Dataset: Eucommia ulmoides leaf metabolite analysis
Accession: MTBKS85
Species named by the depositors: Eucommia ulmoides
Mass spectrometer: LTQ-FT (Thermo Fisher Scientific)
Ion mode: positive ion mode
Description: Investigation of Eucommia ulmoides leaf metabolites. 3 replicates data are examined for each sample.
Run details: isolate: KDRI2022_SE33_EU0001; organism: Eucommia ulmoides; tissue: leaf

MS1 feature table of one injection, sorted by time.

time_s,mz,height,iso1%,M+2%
1368,707.180,5.5e4,37,-
1368,360.120,3.6e4,13,-
1368,493.132,3.2e4,27,-
1368,743.204,2.8e4,-,-
1368,709.198,2.7e4,32,-
1368,504.208,2.0e4,-,-
1368,365.075,1.9e4,-,-
1368,365.089,1.4e4,-,-
1370,308.001,4.7e4,14,-
1370,608.183,3.6e4,25,-
1370,613.138,3.1e4,-,-
1370,726.224,1.9e4,-,-
1370,742.314,1.9e4,-,-
1370,379.039,1.9e4,-,-
1370,271.188,1.5e4,-,-
1370,311.995,1.4e4,-,-
1372,235.181,6.2e4,-,-
1372,747.269,2.3e4,-,-
1372,400.217,1.8e4,-,-
1372,720.309,1.4e4,-,-
1374,978.362,2.4e4,56,-
1374,591.156,1.4e4,-,-
1376,405.173,5.1e4,-,-
1376,591.183,4.5e4,24,-
1376,773.174,4.3e4,44,-
1376,795.197,3.7e4,38,-
1376,773.201,3.7e4,57,-
1376,787.358,2.7e4,-,-
1376,383.191,2.6e4,-,-
1376,485.163,1.8e4,-,-
1376,778.299,1.5e4,27,-
1378,725.230,6.9e4,41,-
1378,778.237,6.5e4,37,14
1378,783.218,4.3e4,37,-
1378,783.192,4.2e4,34,-
1378,485.144,3.4e4,33,-
1378,420.616,2.7e4,-,-
1378,563.176,2.7e4,-,-
1378,403.158,2.2e4,-,-
1378,503.155,2.2e4,-,-
1378,591.194,2.0e4,-,-
1378,577.177,1.7e4,-,-
1378,707.219,1.7e4,-,-
1378,545.166,1.6e4,-,-
1378,725.194,1.6e4,-,-
1380,743.240,2.4e4,-,-
1380,289.569,1.6e4,-,-
1380,271.188,1.6e4,-,-
1382,403.158,3.2e4,-,-
1382,398.202,2.3e4,-,-
1384,303.142,1.5e4,-,-
1384,406.171,1.4e4,-,-
1386,649.138,3.8e4,43,-
1386,556.239,3.2e4,21,-
1386,309.998,2.8e4,-,-
1386,561.194,2.8e4,-,-
1388,289.578,1.7e4,-,-
1388,710.230,1.3e4,-,-
1390,289.569,2.0e4,-,-
1390,236.184,1.5e4,-,-
1392,579.141,6.1e4,35,9
1392,922.278,4.5e4,49,-
1392,1174.320,2.4e4,71,-
1392,349.086,1.5e4,-,-
1393,377.042,2.9e4,-,-
1393,845.182,2.0e4,58,-
1393,289.575,2.0e4,-,-
1393,927.233,1.5e4,-,-
1395,380.032,4.1e4,-,-
1395,309.998,3.3e4,-,-
1395,463.158,3.1e4,-,-
1395,344.126,3.1e4,-,-
1395,845.151,2.8e4,-,-
1395,867.181,2.4e4,29,-
1395,349.081,2.1e4,28,-
1395,1157.304,1.7e4,54,-
1395,670.235,1.4e4,-,-
1396,968.320,4.4e4,51,-
1396,973.276,2.5e4,68,-
1396,1152.347,2.0e4,38,-
1396,271.188,2.0e4,-,-
1396,379.039,1.7e4,-,-
1398,721.232,5.4e4,33,-
1398,835.301,3.3e4,38,-
1398,716.242,2.3e4,32,-
1398,951.294,2.1e4,48,-
1400,395.127,6.9e4,-,-
1400,555.173,2.0e4,-,-
1400,737.198,1.5e4,-,-
1401,390.172,5.7e4,23,-
1401,762.306,3.3e4,-,-
1401,383.633,2.5e4,-,-
1401,383.638,2.4e4,-,-
1401,309.999,2.2e4,-,-
1401,707.253,1.6e4,-,-
1403,665.206,6.7e4,22,-
1403,395.137,6.1e4,16,-
1403,762.279,5.0e4,47,-
1403,629.305,4.6e4,40,-
1403,578.194,4.3e4,17,-
1403,434.202,4.2e4,28,-
1403,383.626,3.9e4,-,-
1403,392.123,3.7e4,28,-
1403,726.225,2.8e4,-,-
1403,399.165,2.6e4,-,-
1403,745.255,2.6e4,-,-
1403,806.346,2.5e4,-,-
1403,709.198,2.2e4,38,-
1403,660.250,2.0e4,57,-
1403,825.227,1.8e4,-,-
1403,383.642,1.7e4,-,-
1403,457.102,1.6e4,-,-
1405,1256.383,5.4e4,70,22
1405,603.277,4.4e4,-,-
1405,639.155,4.0e4,-,-
1405,811.301,3.5e4,-,-
1405,1239.356,2.6e4,-,-
1405,1261.338,2.6e4,65,-
1405,598.185,2.5e4,-,-
1409,308.001,4.1e4,-,-
1409,231.134,2.2e4,-,-
1409,439.144,1.6e4,-,-
1409,639.657,1.5e4,-,-
1409,439.153,1.4e4,-,-
1410,597.182,5.3e4,-,-
1410,494.111,2.5e4,62,-
1410,619.164,2.3e4,-,-
1412,380.032,4.2e4,-,-
1412,890.201,3.3e4,-,-
1414,778.278,7.6e4,42,-
1414,725.230,5.5e4,46,-
1414,783.233,4.0e4,30,-
1414,559.166,3.2e4,-,-
1414,884.242,3.0e4,34,-
1414,433.607,3.0e4,-,-
1414,869.171,2.9e4,20,-
1414,725.217,1.6e4,-,-
1414,884.217,1.4e4,-,-
1414,778.236,1.3e4,-,-
1416,434.098,2.1e4,-,-
1416,870.224,1.8e4,-,-
1421,867.241,4.4e4,37,8
1421,441.233,3.9e4,19,-
1421,355.098,2.4e4,-,-
1421,463.215,2.2e4,-,-
1421,377.084,2.1e4,-,-
1421,759.193,2.0e4,-,-
1423,889.197,6.2e4,-,-
1423,380.032,4.5e4,19,-
1423,433.594,4.4e4,66,-
1423,630.132,4.0e4,85,-
1423,433.608,3.1e4,73,-
1423,433.603,2.9e4,78,-
1423,1238.335,2.3e4,59,-
1423,807.180,2.2e4,80,-
1423,889.178,1.8e4,49,-
1423,889.145,1.7e4,51,-
1423,289.065,1.4e4,78,-
1425,774.163,1.5e4,105,-
1427,235.181,7.2e4,17,-
1427,308.001,5.1e4,-,-
1427,1243.292,2.7e4,73,-
1427,434.105,1.7e4,-,-
1428,1172.304,3.9e4,68,29
1428,420.184,3.6e4,-,-
1428,1155.244,3.6e4,59,-
1428,1177.260,2.3e4,49,-
1428,883.210,2.1e4,-,-
1428,577.639,1.5e4,78,-
1430,271.188,2.2e4,-,-
1430,534.182,1.5e4,-,-
1432,539.137,1.7e4,-,-
1432,378.086,1.3e4,-,-
1434,425.142,6.6e4,-,-
1434,774.283,5.8e4,-,-
1434,471.129,5.1e4,25,-
1434,309.998,5.0e4,-,-
1434,693.240,4.7e4,-,-
1434,373.132,3.9e4,-,-
1434,420.175,3.8e4,-,-
1434,834.304,3.1e4,-,-
1434,379.039,2.6e4,-,-
1434,779.223,2.4e4,-,-
1434,449.200,2.0e4,-,-
1434,963.377,1.6e4,66,-
1434,425.130,1.5e4,-,-
1434,839.260,1.4e4,-,-
1434,774.267,1.3e4,-,-
1436,581.134,3.8e4,-,-
1436,1085.277,3.5e4,44,-
1436,551.124,2.9e4,-,-
1436,444.244,2.8e4,-,-
1436,726.190,2.7e4,-,-
1436,647.159,2.5e4,-,-
1436,253.071,2.4e4,-,-
1436,355.087,2.1e4,-,-
1436,817.278,1.6e4,-,-
1436,307.998,1.6e4,32,-
1436,726.212,1.5e4,45,-
1436,322.583,1.4e4,-,-
